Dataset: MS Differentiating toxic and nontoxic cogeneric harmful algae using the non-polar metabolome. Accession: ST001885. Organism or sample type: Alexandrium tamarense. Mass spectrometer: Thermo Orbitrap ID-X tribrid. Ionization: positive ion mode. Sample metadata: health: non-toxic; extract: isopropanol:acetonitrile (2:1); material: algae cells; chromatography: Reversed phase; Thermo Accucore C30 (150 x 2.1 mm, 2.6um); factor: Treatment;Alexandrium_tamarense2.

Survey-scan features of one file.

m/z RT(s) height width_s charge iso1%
615.489 272 9.2e5 4 - -
780.577 272 8.7e5 6 1 68
1363.060 272 1.2e6 4 1 128
725.518 272 9.9e5 6 - -
732.616 272 7.3e5 5 - -
750.585 273 4.5e6 5 1 44
850.617 273 3.2e6 4 - -
631.540 273 2.0e6 6 1 47
1242.985 273 1.3e6 5 1 95
720.562 274 4.4e6 4 1 48
614.486 274 3.6e6 6 - -
482.457 274 8.9e5 3 - -
618.509 274 8.2e5 5 - -
848.588 274 8.0e5 4 1 76
676.572 274 8.2e5 3 - -
972.692 275 1.4e6 4 1 72
756.599 275 1.1e6 4 1 58
173.448 275 7.4e5 6 - -
339.289 276 1.1e6 4 1 23
424.451 276 1.1e6 5 1 31
729.551 276 6.6e5 3 - -
894.624 276 6.3e5 4 1 45
751.533 276 5.5e6 4 1 45
610.184 276 5.2e6 4 1 34
774.609 276 1.1e6 4 1 52
780.635 277 8.3e5 6 1 60
717.651 277 8.0e5 4 1 49
754.619 277 5.4e6 5 1 45
1129.685 277 3.5e6 5 1 73
684.556 277 1.4e6 6 1 40
830.593 277 1.3e6 4 1 60
858.624 278 6.6e5 6 1 67
661.480 279 1.8e6 8 1 54
800.661 279 7.9e5 4 1 61
756.556 279 4.9e6 4 1 59
806.614 279 2.4e6 4 1 51
900.671 279 8.0e5 4 1 74
797.589 279 6.0e5 4 1 40
784.588 280 9.5e5 5 1 63
762.624 280 8.5e5 4 1 51
811.570 280 6.6e5 4 1 54
761.512 280 6.0e5 6 1 77
660.556 280 8.3e5 4 1 55
737.512 281 5.6e6 5 1 53
958.677 281 2.1e6 6 1 63
1004.755 281 1.3e6 4 1 63
962.708 281 1.1e6 4 1 71
1042.771 281 1.0e6 7 1 88
1018.771 281 8.2e5 4 1 81
1028.755 281 2.0e6 6 1 63
637.480 281 1.7e6 5 1 35
934.677 281 1.6e6 5 1 62
550.629 281 1.5e6 5 1 43
478.389 281 1.3e6 8 - -
986.708 281 1.1e6 7 1 74
707.703 282 2.4e6 7 1 57
649.588 282 6.5e5 4 1 51
586.519 282 4.6e6 5 1 44
626.512 282 2.3e6 4 1 41
691.635 282 7.0e5 3 1 40
1054.653 283 4.0e6 6 1 75
495.441 283 8.0e5 4 1 46
1138.956 283 7.3e5 3 - -
1047.877 283 4.8e6 3 1 68
749.677 283 2.0e6 4 1 45
530.478 283 1.4e6 3 1 33
949.605 283 9.1e5 4 1 61
602.481 285 1.0e6 4 - -
987.904 285 9.1e5 3 1 63
780.575 285 2.5e6 6 1 42
775.693 285 2.0e6 6 1 50
475.460 285 1.6e6 6 1 33
1156.839 286 7.8e5 5 1 93
1063.935 286 1.1e6 4 - -
993.053 286 1.0e6 4 1 69
1123.909 286 1.0e6 4 1 71
1139.966 286 7.2e5 4 1 76
830.650 286 6.6e5 3 1 70
498.536 287 3.7e6 6 1 38
1117.985 287 3.3e6 4 1 67
772.594 287 2.9e6 4 1 54
1041.953 287 2.7e6 3 1 80
589.483 287 2.7e6 5 1 46
1199.940 287 2.5e6 4 1 75
688.551 287 2.4e6 5 1 39
843.755 287 2.2e6 5 1 49
665.514 287 1.8e6 4 1 48
1275.971 287 1.8e6 4 1 93
526.567 287 1.6e6 5 1 35
497.515 287 1.6e6 5 1 28
571.472 287 1.5e6 4 1 39
337.274 287 1.2e6 4 1 21
898.656 287 9.6e5 8 1 53
703.470 287 8.6e5 5 1 44
777.549 287 8.1e5 4 1 46
806.591 288 5.0e6 5 1 49
1064.939 288 8.5e5 4 1 44
647.503 288 8.1e5 3 1 51
693.506 288 7.1e5 4 1 44
1352.002 288 6.7e5 4 1 104
